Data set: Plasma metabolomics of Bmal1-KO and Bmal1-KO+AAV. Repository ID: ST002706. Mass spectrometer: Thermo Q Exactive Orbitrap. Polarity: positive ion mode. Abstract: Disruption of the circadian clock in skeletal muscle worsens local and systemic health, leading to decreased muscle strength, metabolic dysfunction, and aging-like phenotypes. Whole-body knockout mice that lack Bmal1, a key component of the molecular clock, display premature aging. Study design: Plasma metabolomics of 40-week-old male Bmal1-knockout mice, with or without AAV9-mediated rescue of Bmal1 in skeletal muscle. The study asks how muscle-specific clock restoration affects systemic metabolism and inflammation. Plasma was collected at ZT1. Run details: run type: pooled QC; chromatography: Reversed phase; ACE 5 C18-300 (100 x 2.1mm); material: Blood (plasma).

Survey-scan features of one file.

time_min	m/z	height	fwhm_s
14.95	485.111	7.0e4	3
14.95	336.309	9.5e4	3
14.95	319.283	5.9e4	3
14.96	281.259	3.9e4	6
14.98	195.122	2.1e5	6
14.98	378.285	2.3e4	3
14.98	71.086	2.1e4	84
14.98	225.221	3.5e4	16
14.99	304.299	5.1e4	13
15.00	89.507	1.7e5	3
15.01	399.307	1.0e5	5
15.03	77.999	2.9e4	37
15.05	275.257	1.4e5	3
15.05	292.284	6.4e4	3
15.05	141.958	8.2e4	77
15.05	269.247	6.7e4	23
15.05	297.240	6.1e4	4
15.06	89.507	1.8e5	5
15.06	90.507	8.4e4	41
15.06	385.331	2.5e4	53
15.07	110.522	1.9e5	78
15.07	355.281	1.5e5	5
15.07	97.515	5.7e4	69
15.07	133.086	2.2e4	10
15.07	99.014	5.0e4	76
15.08	340.357	3.5e4	26
15.09	364.341	2.5e4	7
15.09	672.524	2.1e4	7
15.09	334.302	5.9e4	5
15.09	352.335	2.5e4	5
15.10	253.215	4.1e4	10
15.10	130.533	2.5e4	48
15.11	805.553	5.0e4	167
15.11	221.190	3.2e4	5
15.12	87.044	3.2e4	15
15.13	628.498	3.9e4	7
15.14	109.023	1.5e5	78
15.14	242.220	2.2e4	10
15.15	159.969	4.0e4	62
15.16	89.507	1.8e5	5
15.16	425.214	5.2e4	3
15.16	418.747	2.9e4	34
15.16	286.273	2.2e4	5
15.16	304.247	1.2e5	3
15.16	403.231	1.2e5	3
15.16	309.203	5.9e4	3
15.16	329.157	3.2e4	3
15.16	183.988	2.2e4	49
15.17	287.221	9.6e4	4
15.17	89.060	6.1e4	21
15.17	146.980	6.1e4	164
15.18	281.259	2.1e4	5
15.18	107.070	2.0e5	5
15.19	311.255	1.4e5	5
15.19	306.299	1.2e5	5
15.19	369.124	2.1e4	4
15.19	584.472	7.2e4	6
15.19	180.989	2.4e4	65
15.20	289.273	1.4e5	5
15.23	349.200	6.8e4	3
15.23	371.182	3.7e4	3
15.23	366.227	2.4e4	3
15.26	300.289	2.9e4	3
15.27	540.446	1.4e5	6
15.29	280.263	3.0e4	4
15.32	87.044	2.9e4	4
15.33	285.242	2.4e4	8
15.34	89.507	1.6e5	3
15.36	89.507	1.4e5	1
15.39	89.507	1.5e5	3
15.39	804.549	9.9e4	176
15.41	356.351	3.4e4	3
15.43	435.366	3.5e4	7
15.43	87.044	3.2e4	5
15.43	290.277	2.1e4	8
15.44	89.507	1.4e5	2
15.44	457.349	5.3e4	7
15.45	443.372	5.5e4	3
15.47	465.354	7.3e4	3
15.48	228.232	9.4e4	4
15.49	356.351	3.1e4	4
15.49	378.332	2.9e4	4
15.50	352.320	1.3e5	4
15.50	374.302	5.6e4	3
15.50	391.251	3.6e4	3
15.50	107.967	2.3e4	96
15.51	391.340	1.7e5	7
15.53	413.322	6.0e4	7
15.53	392.344	4.7e4	6
15.53	310.309	3.1e4	165
15.53	119.085	1.5e5	3
15.54	185.190	2.8e4	7
15.54	217.158	4.5e4	5
15.55	303.231	5.6e4	5
15.55	283.262	5.2e4	15
15.55	537.165	2.1e4	372
15.57	301.237	2.9e4	3
15.57	222.156	2.5e4	4
15.58	225.090	3.2e4	4
15.60	464.357	5.7e4	3
15.60	251.046	1.6e5	3
15.61	363.171	4.5e4	3
15.62	369.299	9.5e4	7
15.62	402.320	6.7e4	3
15.62	407.276	2.4e4	3
15.62	385.293	2.2e4	3
15.62	347.314	1.3e5	7
15.64	226.097	2.9e4	6
15.66	129.054	3.1e4	11
15.67	90.507	8.1e4	32
15.67	306.299	2.1e4	5
15.67	409.370	1.1e5	4
15.67	407.181	4.0e4	43
15.68	388.341	1.3e5	9
15.68	259.190	4.0e4	10
15.70	389.344	3.5e4	10
15.70	373.321	2.9e4	9
15.72	226.951	1.1e5	74
15.72	311.294	4.0e4	4
15.73	303.231	4.9e4	5
15.74	216.922	4.5e4	85
15.75	303.288	7.0e4	7
15.75	716.429	9.3e4	4
15.75	320.315	7.4e4	7
15.75	325.270	7.1e4	7
15.76	107.070	1.6e5	7
15.76	348.318	2.2e4	3
15.77	519.138	3.9e4	5
15.77	559.130	2.2e4	3
15.78	371.100	1.9e5	3
15.78	537.147	3.7e4	3
15.78	223.063	2.9e4	3
15.78	538.152	2.1e4	2
15.79	199.205	3.1e4	8
15.80	200.164	4.8e4	4
15.80	459.244	4.4e4	55
15.80	198.148	3.0e4	4
15.82	119.085	5.1e4	5
15.82	209.117	2.1e4	7
15.82	706.408	7.1e4	3
15.82	711.364	6.2e4	3
15.84	420.332	3.8e4	4
15.84	447.346	2.3e4	41
15.85	90.507	8.1e4	3
15.85	392.344	2.1e4	4
15.87	235.205	9.0e4	5
15.87	365.344	8.0e4	4
15.88	98.014	1.2e5	137
15.88	90.507	9.0e4	3
15.88	402.320	3.9e4	3
15.90	270.278	1.1e5	4
15.90	830.565	3.4e4	119
15.91	87.056	3.9e4	8
15.92	80.948	2.2e4	75
15.92	320.315	4.8e4	4
15.94	331.283	2.5e4	3
15.94	297.278	2.9e4	24
15.95	347.314	9.5e4	4
15.96	452.239	2.9e4	70
15.96	371.356	4.3e4	115
15.96	398.340	2.4e4	13
15.97	339.288	2.9e4	106
15.98	90.507	8.8e4	5
16.01	303.289	4.8e4	4
16.02	320.315	4.5e4	4
16.03	444.409	2.5e4	78
16.04	198.148	4.4e4	5
16.04	380.276	2.8e4	4
16.05	200.164	1.2e5	5
16.05	90.507	9.3e4	6
16.05	216.159	5.6e4	5
16.05	119.085	4.9e4	4
16.09	256.263	7.8e4	4
16.11	90.507	8.9e4	4
16.13	259.190	8.4e4	4
16.13	369.242	3.3e4	3
16.13	118.065	2.2e4	40
16.15	346.294	2.1e4	5
16.16	354.335	6.6e4	5
16.19	282.278	6.6e4	4
16.19	331.283	9.5e4	4
16.19	313.272	5.6e4	5
16.20	468.318	2.7e4	21
16.23	463.363	5.6e4	22
16.24	445.333	9.7e4	26
16.24	424.396	4.7e4	71
16.24	872.767	2.1e4	91
16.24	875.785	2.1e4	25
16.26	467.315	8.3e4	27
16.27	336.326	3.4e4	8
16.27	376.318	3.1e4	5
16.30	462.360	1.9e5	26
16.31	90.507	9.7e4	10
16.36	90.507	9.5e4	1
16.36	109.516	3.3e4	29
16.38	108.518	7.4e4	53
16.38	90.507	9.3e4	3
16.39	89.008	3.0e4	101
16.42	90.507	1.0e5	1
16.42	213.221	2.3e4	16
16.45	90.507	1.0e5	2
16.45	308.294	2.7e4	5
16.47	436.230	1.6e5	112
16.47	407.249	3.6e4	19
16.49	406.747	5.4e4	41
16.51	99.512	1.7e5	121
16.51	90.507	9.7e4	3
16.51	100.510	6.6e4	118
16.52	398.761	2.5e4	40
16.54	358.367	4.3e4	5
16.55	90.507	1.0e5	1
16.57	437.230	3.0e4	90
16.58	90.507	1.2e5	3
16.60	406.248	2.4e4	32
16.64	90.507	1.0e5	4
16.65	202.143	2.6e4	150
16.67	874.782	3.6e4	106
16.68	333.333	2.1e4	13
16.69	90.507	9.7e4	1
16.69	796.523	9.2e4	36
16.69	770.061	2.7e4	20
16.70	413.265	1.1e5	7
16.70	392.286	1.5e5	9
16.71	90.507	1.1e5	4
16.72	332.330	7.3e4	13
16.72	348.289	3.0e4	4
16.74	115.574	2.6e4	66
16.74	865.525	2.5e4	35
16.75	794.057	2.3e4	31
16.75	254.210	2.1e4	4
16.76	806.564	1.9e5	51
16.76	112.520	6.4e4	76
16.76	797.527	4.1e4	32
16.76	848.537	1.2e5	32
16.76	118.122	3.0e4	4
16.76	223.063	2.6e4	3
16.76	445.118	2.5e4	3
16.76	256.226	2.3e4	3
16.77	371.100	3.5e4	3
16.77	793.553	2.7e4	16
16.79	807.568	8.1e4	49
16.79	130.521	4.4e4	36
16.79	132.102	2.1e4	34
16.80	781.051	5.8e4	32
16.80	102.074	2.1e4	17
16.80	840.509	2.2e4	27
16.81	822.535	2.3e4	14
16.81	229.141	5.2e4	19
16.81	334.309	2.2e4	5
16.82	175.148	2.5e4	5
16.82	209.153	1.7e5	4
16.82	242.174	3.2e4	3
16.82	221.174	3.0e4	3
16.83	208.169	1.9e5	3
16.83	424.281	8.7e4	3
16.83	367.332	8.5e4	81
16.83	191.142	7.9e4	3
16.83	173.132	6.5e4	3
16.83	417.368	6.4e4	3
16.83	250.177	6.3e4	4
16.83	209.176	4.4e4	3
16.83	431.383	3.7e4	3
16.83	266.172	3.1e4	3
16.83	170.154	3.0e4	3
16.83	285.217	2.2e4	3
16.83	198.185	1.5e5	3
16.83	211.169	9.0e4	5
16.83	214.179	4.1e4	3
16.83	94.065	3.4e4	28
16.83	879.741	2.5e4	23
16.83	224.164	2.3e4	4
16.83	231.123	2.1e4	22
16.83	193.158	6.0e4	4
16.83	896.770	4.5e4	103
16.83	163.148	3.4e4	4
16.83	229.180	3.3e4	4
16.83	114.017	2.8e4	74
16.84	111.522	1.5e5	83
16.84	464.388	6.5e4	20
16.84	407.747	5.5e4	39
16.84	923.787	3.0e4	86
16.84	89.071	2.8e4	23
16.84	156.990	2.4e4	51
16.84	122.096	6.2e4	28
16.84	536.164	5.2e4	62
16.84	142.122	3.1e4	27
16.84	762.581	2.6e4	27
16.85	90.507	1.1e5	3
16.85	110.060	2.4e4	23
16.85	87.056	6.4e4	28
16.85	128.107	4.6e4	24
16.85	116.107	4.1e4	67
16.85	228.007	3.3e4	17
16.85	897.773	2.8e4	102
16.85	321.314	2.8e4	6
16.85	129.102	2.1e4	24
16.86	113.017	1.1e5	66
16.86	120.025	5.7e4	59
16.86	813.682	4.5e4	55
16.86	109.076	4.5e4	109
16.86	705.581	2.5e4	19
16.86	140.107	2.4e4	24
16.86	193.143	2.4e4	20
16.86	123.092	1.2e5	96
16.86	91.505	4.9e4	76
16.86	901.724	3.6e4	17
16.86	839.510	2.4e4	22
16.86	90.507	1.1e5	2
16.86	675.674	8.8e4	4
16.87	121.023	2.4e4	51
16.87	230.139	1.5e5	69
16.87	922.784	4.4e4	99
16.87	115.095	3.8e4	35
16.87	368.335	2.3e4	31
16.88	144.076	2.6e4	26
16.89	90.507	1.3e5	2
16.89	74.097	4.8e4	15
16.89	108.081	4.4e4	27
16.89	130.065	4.2e4	31
16.89	136.112	2.7e4	21
16.89	207.159	2.5e4	19
16.89	192.138	2.2e4	21
16.89	139.086	2.6e4	30
16.90	761.577	1.4e5	41
16.90	127.086	5.1e4	31
16.90	537.164	2.8e4	30
16.90	928.742	2.4e4	22
16.90	186.980	1.1e5	58
16.90	849.540	6.1e4	34
16.90	224.128	3.8e4	22
16.90	248.170	3.7e4	27
16.91	165.113	1.3e5	34
16.91	133.530	3.5e4	6
16.91	118.122	2.6e4	13
16.92	90.507	1.2e5	2
16.92	100.076	5.9e4	170
16.92	207.124	3.7e4	64
16.92	465.391	2.4e4	18
16.92	272.221	2.1e4	5
16.93	143.081	3.1e4	28
16.93	256.226	3.0e4	4
16.93	408.746	2.4e4	33
16.93	254.211	2.1e4	4
16.93	137.107	2.1e4	34
16.94	181.988	6.2e4	134
16.94	216.922	4.3e4	20
16.94	408.366	3.0e4	10
16.94	902.726	2.2e4	22
16.94	140.995	2.9e4	51
16.94	102.075	2.1e4	9
16.95	304.299	2.4e4	7
16.96	139.988	4.4e4	68
16.96	610.183	2.2e4	27
16.96	744.550	2.6e4	11
16.96	916.522	2.5e4	19
16.97	195.993	4.4e4	39
16.97	105.042	1.3e5	16
16.97	90.977	8.0e4	23
16.97	312.325	7.2e4	4
16.97	132.035	5.3e4	18
16.97	766.574	4.3e4	10
16.97	102.128	3.9e4	19
16.97	814.687	2.6e4	29
16.97	222.112	2.3e4	23
16.97	718.535	2.1e4	16
16.98	838.507	5.1e4	28
16.98	130.086	4.1e4	167
16.98	927.738	3.3e4	22
16.98	792.591	2.5e4	12
16.99	226.011	7.7e4	19
16.99	141.102	2.1e4	24
17.00	88.112	3.0e4	14
17.00	768.548	4.1e4	4
17.00	90.507	1.2e5	2
17.01	157.085	9.6e4	2
17.01	110.071	7.6e4	46
17.01	80.050	5.0e4	62
17.01	129.065	4.0e4	2
17.01	189.113	3.0e4	20
17.02	154.097	1.9e5	2
17.02	166.097	1.3e5	32
17.02	138.102	1.2e5	2
17.02	97.076	1.2e5	19
17.02	141.078	1.1e5	1
17.02	152.081	9.3e4	2
17.02	74.061	9.1e4	3
17.02	75.056	6.7e4	1
17.02	103.087	5.0e4	2
17.02	134.071	4.9e4	3
17.02	165.076	2.3e5	3
17.02	154.060	1.8e5	3
17.02	135.079	1.6e5	3
17.02	176.105	1.6e5	2
17.02	153.090	1.3e5	3
17.02	204.137	1.1e5	2
17.02	198.106	9.7e4	3
17.02	172.071	5.6e4	2
17.02	148.087	4.8e4	22
17.02	86.060	4.5e4	2
17.02	86.037	4.2e4	2
